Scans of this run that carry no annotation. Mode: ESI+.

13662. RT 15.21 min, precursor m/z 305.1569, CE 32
#Product m/z|INTENSITY
51.9405|6
67.9350|11
84.9378|4
102.9488|3
185.8690|3
201.8658|13
202.8733|35
203.8803|11
216.8903|5
218.8683|49
219.8741|15
220.8837|53
221.8859|5
230.8690|4
234.8987|9
236.8796|4
242.9066|7
258.8423|4
272.9520|3
276.8537|6
290.9612|15
305.1593|100

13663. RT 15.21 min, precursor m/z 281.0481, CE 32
#Product m/z|INTENSITY
57.0702|58
69.0703|46
71.0496|37
80.9477|73
81.0697|57
84.9601|48
95.0850|100
107.0854|39
109.1019|38
123.1168|52
149.1334|37
165.0910|65
180.8876|100
194.2044|37
202.8978|42
208.8834|80
226.8878|52
234.9237|47
238.8946|78
240.9059|48
245.2227|43
281.0459|58

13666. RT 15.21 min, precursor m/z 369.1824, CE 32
#Product m/z|INTENSITY
72.9811|22
80.9478|47
82.9448|28
95.0865|28
109.1008|20
147.1160|32
311.2957|27
313.8969|23
319.1909|64
337.1952|100
351.2247|38
355.1975|24

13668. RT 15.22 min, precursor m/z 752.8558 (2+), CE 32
#Product m/z|INTENSITY
251.7806|6
297.8175|9
380.7357|12
397.8979|11
405.8716|12
435.9117|8
439.9167|59
440.9178|13
453.9277|7
538.8602|11
540.8611|6
552.8441|13
584.8882|11
596.8853|13
597.8988|8
598.8914|100
599.8967|27
696.7284|7
711.8230|12
758.8575|7
814.7645|9

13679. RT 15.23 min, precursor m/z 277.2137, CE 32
#Product m/z|INTENSITY
55.9346|8
57.0702|10
72.9372|22
80.9478|9
84.9377|6
84.9598|13
179.1080|15
190.8739|16
191.8807|8
206.8642|11
207.8810|6
208.8840|46
209.8897|8
218.8693|14
220.8816|7
224.8801|12
225.8900|6
230.9188|11
235.1691|100
248.8544|7
248.9314|15
277.2168|71

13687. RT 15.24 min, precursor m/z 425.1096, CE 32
#Product m/z|INTENSITY
80.9478|16
84.9041|5
203.8875|5
207.0633|6
281.1367|25
365.1927|100
369.1454|7
425.1051|100

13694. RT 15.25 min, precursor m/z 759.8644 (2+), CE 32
#Product m/z|INTENSITY
291.8051|7
303.8040|5
307.7996|5
380.7405|4
397.9059|5
405.8734|11
423.8853|5
435.9216|11
437.9192|5
439.9161|24
453.9305|12
538.8664|6
556.8890|5
584.9016|6
596.8978|18
597.9030|9
598.8911|100
599.8923|30
600.8870|7
612.8904|4
757.8660|20
920.8289|10

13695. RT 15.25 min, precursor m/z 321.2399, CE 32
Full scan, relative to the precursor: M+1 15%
#Product m/z|INTENSITY
80.9479|100
128.9396|34
204.8743|65
206.8894|58
216.9323|50
220.8680|41
222.8846|90
289.1770|58
303.2344|48
306.9393|92

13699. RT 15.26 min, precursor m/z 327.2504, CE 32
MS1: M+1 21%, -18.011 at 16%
#Product m/z|INTENSITY
80.9481|3
82.9450|1
89.0607|1
98.9843|12
174.9911|3
220.8763|1
251.0014|1
313.2080|1
327.2512|100

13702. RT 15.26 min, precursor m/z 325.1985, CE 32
#Product m/z|INTENSITY
51.9401|12
67.9350|18
80.9479|36
84.9378|21
102.9481|19
114.9474|11
143.9276|10
160.8175|11
195.0979|16
201.8634|14
202.8728|100
203.8773|25
218.8677|59
219.8754|19
220.8846|90
234.8988|11
242.9040|19
278.9419|30
290.9618|40
296.9530|89
308.9707|53
314.9639|46

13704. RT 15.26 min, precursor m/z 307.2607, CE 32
#Product m/z|INTENSITY
63.9397|22
67.9351|23
80.9474|64
173.0503|23
202.8704|99
203.8729|40
204.8701|62
218.8650|58
220.8763|100
222.8803|77
260.8358|47
265.1743|80
278.8463|73

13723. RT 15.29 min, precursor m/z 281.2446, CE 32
#Product m/z|INTENSITY
57.0703|6
80.9475|12
81.0696|8
84.9601|8
95.0855|5
99.0451|8
109.1011|6
165.0911|7
180.8883|14
208.8831|15
226.8918|14
238.8921|10
245.2277|8
250.1821|7
281.2462|100

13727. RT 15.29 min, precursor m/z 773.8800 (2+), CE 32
#Product m/z|INTENSITY
374.7310|8
405.8787|12
423.8848|7
435.9229|14
439.9139|40
440.9192|7
453.9290|11
582.8999|8
584.9120|21
585.9062|9
594.8951|11
596.8998|20
598.8942|100
599.8929|28
612.8981|16
743.8862|11
755.8689|10
757.8592|37
758.8588|14
771.8568|13
916.8362|30
917.8345|14

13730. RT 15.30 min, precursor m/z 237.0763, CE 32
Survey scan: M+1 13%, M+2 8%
#Product m/z|INTENSITY
66.9384|8
73.0470|15
80.9477|17
99.0801|22
100.0751|9
149.0609|13
196.9203|8
197.9281|20
205.9895|19
208.0691|17
209.1878|15
223.9955|9
224.0112|9
224.0643|100
224.9549|11

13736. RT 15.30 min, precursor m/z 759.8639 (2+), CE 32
#Product m/z|INTENSITY
291.8044|6
307.8004|6
331.8006|5
380.7390|4
397.9047|6
405.8752|12
423.8827|6
435.9202|12
437.9195|5
439.9161|25
440.9173|5
453.9270|10
538.8712|5
584.8955|7
596.8965|17
597.9013|7
598.8909|100
599.8917|29
600.8945|7
612.8945|5
757.8692|16
920.8362|11

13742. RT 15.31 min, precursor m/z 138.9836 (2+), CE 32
#Product m/z|INTENSITY
169.4251|99
208.1752|100

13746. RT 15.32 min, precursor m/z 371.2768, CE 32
#Product m/z|INTENSITY
73.0475|15
80.9482|8
82.9445|3
91.0579|13
201.8658|3
202.8750|11
218.8694|8
220.8855|7
268.9777|4
283.1613|4
285.0109|19
292.9262|3
301.1742|3
304.9421|19
310.9365|8
312.2953|15
322.9524|14
323.9604|4
328.9452|3
339.0754|4
355.0710|16
371.2784|100

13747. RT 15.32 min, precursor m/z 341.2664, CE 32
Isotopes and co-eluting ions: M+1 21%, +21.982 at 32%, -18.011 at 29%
#Product m/z|INTENSITY
80.9483|3
95.0857|2
341.2676|100

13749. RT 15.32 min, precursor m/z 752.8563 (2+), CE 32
#Product m/z|INTENSITY
302.7976|7
331.7986|7
377.8846|9
380.7402|12
397.8980|9
405.8762|19
435.9249|10
437.9209|13
439.9142|52
440.9190|10
453.9275|13
552.8484|13
563.7316|7
584.8917|9
596.8979|14
597.9019|9
598.8903|100
599.8959|35
690.4238|7
711.8160|13
734.4897|7
814.7666|11

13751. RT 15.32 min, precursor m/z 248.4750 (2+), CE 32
#Product m/z|INTENSITY
58.9612|26
72.9378|21
80.9479|46
99.0807|57
139.0740|20
156.8903|18
159.0659|43
170.9580|46
174.9007|24
184.8871|22
188.0244|21
188.9685|68
189.0214|23
202.8960|91
202.9855|55
206.9793|32
216.0187|38
220.9056|100
220.9494|17
220.9962|33
227.4534|34
236.4566|20

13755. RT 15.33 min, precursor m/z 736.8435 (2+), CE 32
#Product m/z|INTENSITY
295.7993|13
297.8188|12
308.8127|13
397.9050|24
405.8716|13
437.9196|18
439.9156|100
440.9116|16
467.8959|12
546.2470|13
596.8873|13
598.8984|93
599.8918|26
612.8529|14
711.8107|15
752.7355|25

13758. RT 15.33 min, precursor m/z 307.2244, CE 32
#Product m/z|INTENSITY
51.9402|34
67.9352|45
80.9476|53
102.9490|31
110.8591|28
202.8735|76
203.8708|38
204.8703|45
218.8703|56
219.8655|32
220.8810|100
221.8815|46
222.8863|34
278.8488|40

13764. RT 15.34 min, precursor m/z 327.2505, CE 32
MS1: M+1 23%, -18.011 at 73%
#Product m/z|INTENSITY
80.9478|1
98.9842|7
174.9913|2
313.2067|1
327.2508|100

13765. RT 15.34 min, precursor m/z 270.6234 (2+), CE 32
#Product m/z|INTENSITY
80.9476|5
84.9596|5
136.9310|15
154.9423|10
183.9118|10
192.9578|8
196.9226|5
210.9316|30
210.9710|10
213.9557|7
218.8904|5
224.9525|8
228.9445|8
238.9694|4
255.9704|10
343.1947|55
343.2838|5
344.1978|10
423.1638|5
479.1877|100
480.1899|16
497.2003|13

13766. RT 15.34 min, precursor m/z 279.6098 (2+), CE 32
#Product m/z|INTENSITY
67.0541|15
80.9477|9
81.0699|21
84.9592|8
93.0702|7
95.0854|20
109.1015|10
123.1169|6
137.1333|7
149.0236|100
149.0509|6
150.0270|9
205.0010|8
208.8827|7
213.9455|6
215.9560|11
217.0002|15
235.0121|16
247.0135|11
265.0249|11
265.9391|6
496.1671|6

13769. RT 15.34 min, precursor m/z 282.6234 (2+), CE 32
#Product m/z|INTENSITY
57.0702|9
67.0546|7
69.0701|10
80.9477|7
81.0699|9
83.0857|11
95.0859|13
97.1014|9
109.1015|11
136.9321|10
154.9427|10
192.9558|6
210.9685|10
247.2410|7
250.1786|64
265.2520|9
300.0638|9
367.1956|66
368.2017|9
503.1858|100
504.1936|23
521.1967|7

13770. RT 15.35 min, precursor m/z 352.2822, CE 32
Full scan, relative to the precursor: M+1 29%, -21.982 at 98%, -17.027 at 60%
#Product m/z|INTENSITY
80.9484|13
117.1076|5
202.8691|9
203.8739|12
218.8667|11
219.8689|19
220.8756|11
221.8836|19
230.8837|5
266.9825|8
274.9814|5
287.9344|6
305.9437|21
323.9508|24
352.2850|100

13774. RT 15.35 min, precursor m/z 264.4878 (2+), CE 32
#Product m/z|INTENSITY
72.9373|16
80.9482|9
96.9377|11
146.9751|18
190.8718|10
202.9852|11
206.8689|28
208.8832|23
220.4446|18
220.9945|16
224.8780|17
227.4521|100
227.9523|29
232.9966|10
234.4597|41
234.9593|14
235.8796|9
236.4566|46
236.9560|21
241.8636|9
243.4680|9
289.9173|14

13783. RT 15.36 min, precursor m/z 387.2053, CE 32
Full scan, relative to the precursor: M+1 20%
#Product m/z|INTENSITY
56.9651|2
112.9910|3
131.0018|4
267.1635|31
285.1737|100
299.1906|7
303.1844|23
341.2003|17
373.1897|3
387.2011|19

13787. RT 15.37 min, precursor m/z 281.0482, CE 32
#Product m/z|INTENSITY
55.0547|29
57.0702|63
67.0549|47
69.0699|57
80.9481|64
81.0699|100
82.9449|38
83.0859|65
93.0700|42
95.0853|91
97.1014|61
107.0855|53
109.1013|83
121.1024|45
123.1171|38
165.0936|73
180.8888|83
208.8802|65
226.8943|81
238.8939|41
263.2374|37
281.0479|65

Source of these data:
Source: Homo sapiens
MS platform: Thermo Q Exactive HF-X Orbitrap
Study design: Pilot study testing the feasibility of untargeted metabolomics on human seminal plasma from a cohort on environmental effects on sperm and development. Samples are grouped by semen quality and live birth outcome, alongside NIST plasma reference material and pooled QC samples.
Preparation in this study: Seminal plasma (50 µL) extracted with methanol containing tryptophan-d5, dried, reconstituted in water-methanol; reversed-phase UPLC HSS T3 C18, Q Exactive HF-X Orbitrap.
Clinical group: low semen quality
Material: seminal plasma
Birth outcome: Not-live birth
Sample: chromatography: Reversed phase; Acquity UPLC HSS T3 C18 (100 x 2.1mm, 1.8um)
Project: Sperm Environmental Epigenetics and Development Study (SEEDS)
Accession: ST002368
